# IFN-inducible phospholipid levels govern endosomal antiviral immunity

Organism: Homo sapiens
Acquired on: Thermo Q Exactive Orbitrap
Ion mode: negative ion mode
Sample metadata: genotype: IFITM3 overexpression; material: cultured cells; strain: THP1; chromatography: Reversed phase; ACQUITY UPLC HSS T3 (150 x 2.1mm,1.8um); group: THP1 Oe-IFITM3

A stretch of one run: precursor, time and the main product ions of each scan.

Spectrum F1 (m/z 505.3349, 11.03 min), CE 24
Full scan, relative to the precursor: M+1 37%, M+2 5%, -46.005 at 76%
<m_z>51.0354 51.0376 59.0126 92.0746 184.0072 214.8833 325.1811 415.2753 439.7673 445.3561 459.3286 460.3316</m_z>
<h>2 5 100 2 2 2 2 3 2 7 96 41</h>

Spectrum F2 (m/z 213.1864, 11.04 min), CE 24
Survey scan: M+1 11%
<m_z>57.9744 59.0123 61.9869 83.0234 167.8721 169.1589 180.0340 180.8586 198.2442 213.1858</m_z>
<h>9 10 25 9 19 10 18 14 6 100</h>

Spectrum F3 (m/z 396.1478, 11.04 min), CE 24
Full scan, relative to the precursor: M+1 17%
<m_z>57.0316 59.0125 61.9869 72.9681 83.0491 124.9670 190.8289 209.1753 311.1692 312.1729 339.1960</m_z>
<h>7 7 35 7 44 8 9 9 100 28 12</h>

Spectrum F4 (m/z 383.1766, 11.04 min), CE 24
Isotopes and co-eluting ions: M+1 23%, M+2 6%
<m_z>59.0125 65.0425 67.0617 81.0806 92.0731 188.9107 297.1532 323.1549 325.1873</m_z>
<h>100 9 10 12 17 10 20 40 10</h>

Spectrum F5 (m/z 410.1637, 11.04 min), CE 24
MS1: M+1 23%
<m_z>53.9601 61.9870 75.0900 82.0191 125.0962 325.1853 326.1892</m_z>
<h>10 27 10 10 25 100 29</h>

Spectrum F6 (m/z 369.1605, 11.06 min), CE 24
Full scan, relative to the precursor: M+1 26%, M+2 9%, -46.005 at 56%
<m_z>61.9869 66.9056 310.7947 311.1693</m_z>
<h>100 22 29 71</h>

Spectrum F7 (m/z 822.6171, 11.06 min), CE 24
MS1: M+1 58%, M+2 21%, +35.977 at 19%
<m_z>61.9870 73.8801 92.0738 140.1722 233.0361 281.2503 689.8785</m_z>
<h>100 6 12 5 6 8 7</h>

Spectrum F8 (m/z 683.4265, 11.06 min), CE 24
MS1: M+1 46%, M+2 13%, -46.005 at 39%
<m_z>61.9869 158.9746 192.0899 208.8489 284.1155 345.7302 393.4023 505.3223 506.3207</m_z>
<h>57 57 24 23 29 29 23 100 28</h>

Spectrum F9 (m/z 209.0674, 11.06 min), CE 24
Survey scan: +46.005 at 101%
<m_z>61.9871 65.9404 76.9689 89.9241 92.0731 107.9256 115.1380 117.9462 119.9615 157.9436 161.9353 176.8592 177.8586 191.0561 207.0123 209.0670</m_z>
<h>60 17 43 18 42 20 19 38 51 16 21 19 19 21 47 100</h>

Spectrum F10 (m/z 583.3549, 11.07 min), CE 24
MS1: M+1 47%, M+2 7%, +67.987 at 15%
<m_z>61.9871 117.9953 153.0631 345.1387 379.7966 391.2350 392.2385 399.2054 405.7477 523.3311</m_z>
<h>24 20 18 21 23 100 27 22 18 30</h>

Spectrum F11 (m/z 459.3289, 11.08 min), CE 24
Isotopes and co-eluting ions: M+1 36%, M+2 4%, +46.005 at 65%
<m_z>51.0354 51.0375 61.9869 92.0750 141.0375 253.1666 268.7238 320.2987 459.3284</m_z>
<h>2 5 1 2 1 2 2 2 100</h>

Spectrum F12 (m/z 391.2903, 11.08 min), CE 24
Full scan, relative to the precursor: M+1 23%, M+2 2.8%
<m_z>59.0125 92.0765</m_z>
<h>100 3</h>

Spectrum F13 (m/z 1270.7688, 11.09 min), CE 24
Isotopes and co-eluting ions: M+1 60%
<m_z>125.1511 398.6710 421.4310 770.6812 1162.1666</m_z>
<h>68 67 80 94 100</h>

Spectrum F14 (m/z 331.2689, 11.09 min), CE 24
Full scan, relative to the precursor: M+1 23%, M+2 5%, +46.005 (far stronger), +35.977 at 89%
<m_z>83.8708 112.9847 113.1237 331.2683</m_z>
<h>18 23 19 100</h>

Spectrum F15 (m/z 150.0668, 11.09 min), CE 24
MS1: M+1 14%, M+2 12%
<m_z>53.0572 61.9872 63.9913 65.0132 65.9971 67.9947 68.9121 83.0238 90.9226 91.9305 92.0241 108.8989 118.8989 125.9061 136.0163</m_z>
<h>28 60 67 70 42 29 27 100 47 43 35 34 62 32 52</h>

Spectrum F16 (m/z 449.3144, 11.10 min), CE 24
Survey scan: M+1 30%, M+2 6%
<m_z>60.6155 61.5887 61.9871 77.2445 92.0755 93.5954 114.6709 149.3311 291.6532 360.8193 372.6380</m_z>
<h>47 47 88 49 100 54 49 57 66 68 68</h>

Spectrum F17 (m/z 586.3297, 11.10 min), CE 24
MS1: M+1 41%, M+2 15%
<m_z>61.9870 76.9527 81.9510 92.0746 143.1284 255.2347 257.9655</m_z>
<h>100 3 4 9 4 4 4</h>

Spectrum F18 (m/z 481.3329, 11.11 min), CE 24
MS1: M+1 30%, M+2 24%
<m_z>52.8009 73.1382 84.8472 87.5018 91.1995 118.2521 165.5060 273.6321 345.3799 391.2332</m_z>
<h>49 76 68 73 66 60 81 62 80 100</h>

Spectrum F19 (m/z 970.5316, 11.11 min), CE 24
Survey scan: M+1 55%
<m_z>112.8638 152.8082 241.0130 362.0501 378.9313 496.0205 533.0312 885.5455</m_z>
<h>26 29 46 31 27 31 30 100</h>

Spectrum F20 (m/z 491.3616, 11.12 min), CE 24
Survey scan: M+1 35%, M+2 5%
<m_z>50.0411 78.0253 133.1301 274.1003 339.2008</m_z>
<h>60 70 83 100 90</h>

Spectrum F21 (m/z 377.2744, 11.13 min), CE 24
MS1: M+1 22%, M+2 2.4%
<m_z>61.9869 92.0739 196.7648 262.2895</m_z>
<h>47 100 62 55</h>

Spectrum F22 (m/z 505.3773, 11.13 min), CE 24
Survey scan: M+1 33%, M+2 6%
<m_z>59.0126 92.0719 92.0774 120.8920 445.3554 446.3614 459.3283 460.3328</m_z>
<h>100 4 3 2 7 3 39 14</h>

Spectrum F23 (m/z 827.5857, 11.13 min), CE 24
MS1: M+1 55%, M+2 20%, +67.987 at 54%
<m_z>61.9870 92.0752 102.9270 120.1530 121.9287 239.0165 305.2496 306.2537 309.9296 311.2964 312.3003 383.0728 395.9316 448.8023 628.1561 668.1136 728.6386 800.9440 827.5800</m_z>
<h>8 13 4 4 4 4 100 11 5 82 14 4 5 4 5 4 5 5 15</h>

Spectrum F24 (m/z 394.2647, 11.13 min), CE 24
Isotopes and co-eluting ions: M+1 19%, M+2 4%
<m_z>55.9083 59.0125 61.9870 92.0712 92.0771 123.0737 152.9985 239.2307 260.8772 311.1710 312.1702 325.1850 326.1871 355.1701</m_z>
<h>7 100 36 16 15 8 7 7 6 42 8 43 16 8</h>

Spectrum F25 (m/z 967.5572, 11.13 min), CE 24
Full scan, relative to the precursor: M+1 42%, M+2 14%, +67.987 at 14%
<m_z>80.0834 241.0129 243.8965 297.9332 303.2343 346.6884 403.6929 479.9073 732.5416 885.5590 886.5591</m_z>
<h>17 23 23 25 21 22 20 22 21 100 36</h>

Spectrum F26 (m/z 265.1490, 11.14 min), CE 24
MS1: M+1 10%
<m_z>56.0794 61.9869 66.8892 92.0741 228.8988 252.8556 265.1491</m_z>
<h>9 26 10 14 9 11 100</h>

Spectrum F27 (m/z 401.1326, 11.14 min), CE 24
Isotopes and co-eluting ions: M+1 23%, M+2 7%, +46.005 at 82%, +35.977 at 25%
<m_z>61.9870 269.0347 270.0345 339.2015</m_z>
<h>23 100 22 26</h>

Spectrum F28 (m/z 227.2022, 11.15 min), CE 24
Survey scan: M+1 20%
<m_z>59.0125 61.9871 191.0842 227.2019</m_z>
<h>5 17 3 100</h>

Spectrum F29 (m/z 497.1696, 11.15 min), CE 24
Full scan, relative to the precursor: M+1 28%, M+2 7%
<m_z>61.9872 72.9395 81.9563 92.0759 92.8819 110.8475 113.0687 137.1360 248.9006 339.8510 497.1709</m_z>
<h>16 14 14 27 15 15 17 15 19 17 100</h>

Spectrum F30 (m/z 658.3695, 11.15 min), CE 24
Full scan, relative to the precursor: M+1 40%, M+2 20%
<m_z>61.9871 91.9448 92.0720 92.0774 110.0594 133.1639 191.9151 300.6755</m_z>
<h>100 6 13 13 7 7 8 7</h>

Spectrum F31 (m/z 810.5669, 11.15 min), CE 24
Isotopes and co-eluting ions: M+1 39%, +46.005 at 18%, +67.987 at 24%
<m_z>61.9870 92.0737 281.2495 293.8709 313.6671 466.3904 665.9412</m_z>
<h>30 31 100 15 14 14 14</h>

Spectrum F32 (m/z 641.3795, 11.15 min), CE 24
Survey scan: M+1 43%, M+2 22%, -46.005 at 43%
<m_z>92.0713 92.0772 255.9381 273.0654 463.2745 505.3197 572.3821 595.3712 637.3937</m_z>
<h>91 100 43 42 96 62 56 78 42</h>

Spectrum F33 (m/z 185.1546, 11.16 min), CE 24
<m_z>59.0125 61.9869 92.0740 100.9329 115.9197 183.1022 183.1384 185.1545</m_z>
<h>50 27 16 17 30 16 14 100</h>

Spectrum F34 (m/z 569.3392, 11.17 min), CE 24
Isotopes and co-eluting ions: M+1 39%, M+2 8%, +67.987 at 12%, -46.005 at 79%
<m_z>61.9871 92.0771 121.0289 391.2346 392.2367 523.3282 524.3337</m_z>
<h>11 13 16 100 28 20 18</h>

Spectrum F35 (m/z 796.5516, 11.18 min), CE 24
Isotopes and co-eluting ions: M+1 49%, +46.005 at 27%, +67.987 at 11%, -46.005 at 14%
<m_z>61.9869 92.0758 115.9197 171.9922 245.7906 281.2491 460.2720 673.9345 728.5597 729.5631</m_z>
<h>17 28 14 15 17 100 14 16 18 19</h>

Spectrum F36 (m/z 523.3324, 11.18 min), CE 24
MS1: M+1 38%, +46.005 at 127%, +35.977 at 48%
<m_z>52.0203 61.9871 91.0194 92.0740 150.8335 157.1404 170.9365 172.0868 277.8397 391.2352</m_z>
<h>9 100 11 12 11 10 10 10 10 63</h>

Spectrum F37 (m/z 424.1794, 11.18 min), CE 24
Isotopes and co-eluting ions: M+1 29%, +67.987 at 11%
<m_z>51.9315 59.9515 61.9870 92.0745 230.2921 339.2002 340.2029 359.3527 362.0963</m_z>
<h>13 14 47 14 19 100 30 15 16</h>

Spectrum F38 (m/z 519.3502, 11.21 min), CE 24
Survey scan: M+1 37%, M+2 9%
<m_z>92.0743 119.9632 141.0837 164.9438 294.2477 327.0311 365.3904 454.0504 459.3284 460.3314</m_z>
<h>43 11 11 11 12 12 12 11 100 39</h>

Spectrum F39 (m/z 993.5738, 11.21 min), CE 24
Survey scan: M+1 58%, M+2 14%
<m_z>80.0755 137.9760 152.9946 178.1312 223.0005 241.0133 283.2642 911.5682 912.5676</m_z>
<h>11 13 14 12 14 19 18 100 36</h>

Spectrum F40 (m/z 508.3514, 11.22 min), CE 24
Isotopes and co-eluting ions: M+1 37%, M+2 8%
<m_z>59.0125 61.9870 92.0753 112.8945 129.8914 214.8784 460.3344</m_z>
<h>72 100 20 5 6 8 8</h>

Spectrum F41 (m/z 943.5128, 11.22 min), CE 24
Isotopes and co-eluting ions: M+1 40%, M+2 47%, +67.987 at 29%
<m_z>74.9823 92.0719 93.9936 149.1007 195.9635 241.0133 281.2470 286.3159 303.2354 316.0261 419.2581 581.3175 708.2746 814.8387 861.5464 885.5531 886.5613</m_z>
<h>13 27 12 13 12 36 27 16 25 16 19 28 19 17 21 100 73</h>

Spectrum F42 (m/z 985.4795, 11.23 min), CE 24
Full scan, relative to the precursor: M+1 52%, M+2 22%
<m_z>82.0445 92.0744 116.9270 150.1945 178.8544 199.2198 241.0141 273.8211 283.2667 303.2324 320.0492 620.0431 806.4218 885.5497 949.4501 967.4632 985.4703</m_z>
<h>19 75 45 23 28 24 31 22 35 29 28 30 33 100 33 51 55</h>

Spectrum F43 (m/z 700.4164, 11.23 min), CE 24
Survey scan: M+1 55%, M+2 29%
<m_z>52.9697 61.9870 92.0714 113.9324 253.2173 255.2328 262.8462 281.2491 548.8563 587.6194</m_z>
<h>5 100 9 5 6 7 5 20 6 7</h>

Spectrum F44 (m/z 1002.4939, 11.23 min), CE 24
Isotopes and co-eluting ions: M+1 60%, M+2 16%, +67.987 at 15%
<m_z>158.1420 389.9779 390.9762 489.5149 647.6807 655.2377 656.2405 657.2421</m_z>
<h>22 33 30 32 24 60 100 44</h>

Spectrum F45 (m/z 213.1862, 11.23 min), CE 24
<m_z>59.0124 61.9870 83.0238 100.9645 119.8866 156.1554 168.9886 169.1582 180.0329 180.8589 197.9926 213.1861</m_z>
<h>16 13 6 6 7 6 18 8 18 16 9 100</h>

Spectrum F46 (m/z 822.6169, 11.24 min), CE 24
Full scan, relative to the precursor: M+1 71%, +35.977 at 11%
<m_z>61.9871 193.9760 281.2500 282.2544 286.1148 553.1738 629.5177</m_z>
<h>100 5 13 6 5 5 6</h>

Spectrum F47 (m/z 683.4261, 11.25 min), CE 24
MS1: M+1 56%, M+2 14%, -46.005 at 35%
<m_z>61.9869 134.1585 441.9994 505.3226 506.3218</m_z>
<h>15 20 17 100 22</h>

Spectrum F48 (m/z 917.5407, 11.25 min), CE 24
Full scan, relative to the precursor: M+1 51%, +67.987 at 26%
<m_z>125.9229 126.9999 157.8440 210.9107 217.1157 241.0120 255.2334 385.3049 445.3890 526.0914 632.6785 835.5401 836.5380</m_z>
<h>17 18 13 14 15 20 16 19 18 16 22 100 42</h>

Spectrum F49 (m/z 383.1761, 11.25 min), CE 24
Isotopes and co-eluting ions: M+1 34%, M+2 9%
<m_z>57.0104 59.0125 61.9870 92.0710 92.0763 164.9153 171.8073 214.2565 226.2779 297.1536 323.1548 325.1854</m_z>
<h>9 100 14 11 28 10 12 10 9 21 24 15</h>

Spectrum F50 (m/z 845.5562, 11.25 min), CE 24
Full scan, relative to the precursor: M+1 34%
<m_z>83.0237 134.8968 209.1787 241.0124 281.2494 283.2644 305.2478 597.5726 617.8328 772.5905 845.5507</m_z>
<h>33 16 13 15 100 18 22 15 15 30 53</h>

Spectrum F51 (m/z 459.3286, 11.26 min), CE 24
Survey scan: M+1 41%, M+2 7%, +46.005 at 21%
<m_z>51.0350 51.0376 92.0741 135.1420 152.8810 459.3285</m_z>
<h>2 5 1 1 1 100</h>

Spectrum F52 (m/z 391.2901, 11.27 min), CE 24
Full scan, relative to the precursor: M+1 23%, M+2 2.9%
<m_z>59.0125 60.0158 92.0773</m_z>
<h>100 2 3</h>

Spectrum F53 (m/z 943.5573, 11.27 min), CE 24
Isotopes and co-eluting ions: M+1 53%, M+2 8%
<m_z>92.0746 96.9992 142.0599 147.0066 152.9955 154.9558 230.0920 241.0121 257.1927 281.2495 303.2335 315.0572 340.2502 579.2930 861.5533 862.5524 885.5527 886.5545</m_z>
<h>14 16 14 15 16 14 14 41 15 39 20 16 15 20 100 52 91 38</h>

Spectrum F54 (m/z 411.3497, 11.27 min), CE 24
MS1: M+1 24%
<m_z>61.9870 83.0489 92.0742 97.0647 199.0702 325.1847 411.3471</m_z>
<h>40 81 62 33 21 100 37</h>

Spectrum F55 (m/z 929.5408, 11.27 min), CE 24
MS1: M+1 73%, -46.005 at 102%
<m_z>241.0115 281.2492 349.7282 584.8115 614.4940 653.4233 704.4698 861.5486 862.5486 914.0341</m_z>
<h>28 61 18 18 18 17 17 100 59 17</h>

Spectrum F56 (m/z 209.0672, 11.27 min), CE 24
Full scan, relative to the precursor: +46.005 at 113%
<m_z>61.9870 76.9686 89.9246 92.0758 117.9462 119.9617 164.9633 191.0563 207.0121 209.0675</m_z>
<h>32 37 23 54 23 61 18 37 54 100</h>

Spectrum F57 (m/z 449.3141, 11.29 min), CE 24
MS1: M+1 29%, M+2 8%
<m_z>61.9870 92.0734 111.8457 188.9685 294.3159</m_z>
<h>61 100 43 47 53</h>

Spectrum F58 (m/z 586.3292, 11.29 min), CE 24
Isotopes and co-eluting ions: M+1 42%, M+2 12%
<m_z>61.9870 215.8678 255.2355 392.2368 405.1756 525.3374</m_z>
<h>100 3 4 3 3 3</h>

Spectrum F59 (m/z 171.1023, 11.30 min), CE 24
<m_z>59.0124 61.9872 92.0752 105.0377 105.0495 125.8916 127.0755 127.1122 134.8645 168.8357 168.9888 171.1024</m_z>
<h>30 49 22 11 9 68 16 21 18 40 13 100</h>

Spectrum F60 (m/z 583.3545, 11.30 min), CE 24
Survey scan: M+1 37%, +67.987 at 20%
<m_z>87.9946 92.0763 212.2708 257.9767 391.2361 392.2369 523.3303 524.3337</m_z>
<h>15 39 19 17 100 23 36 22</h>
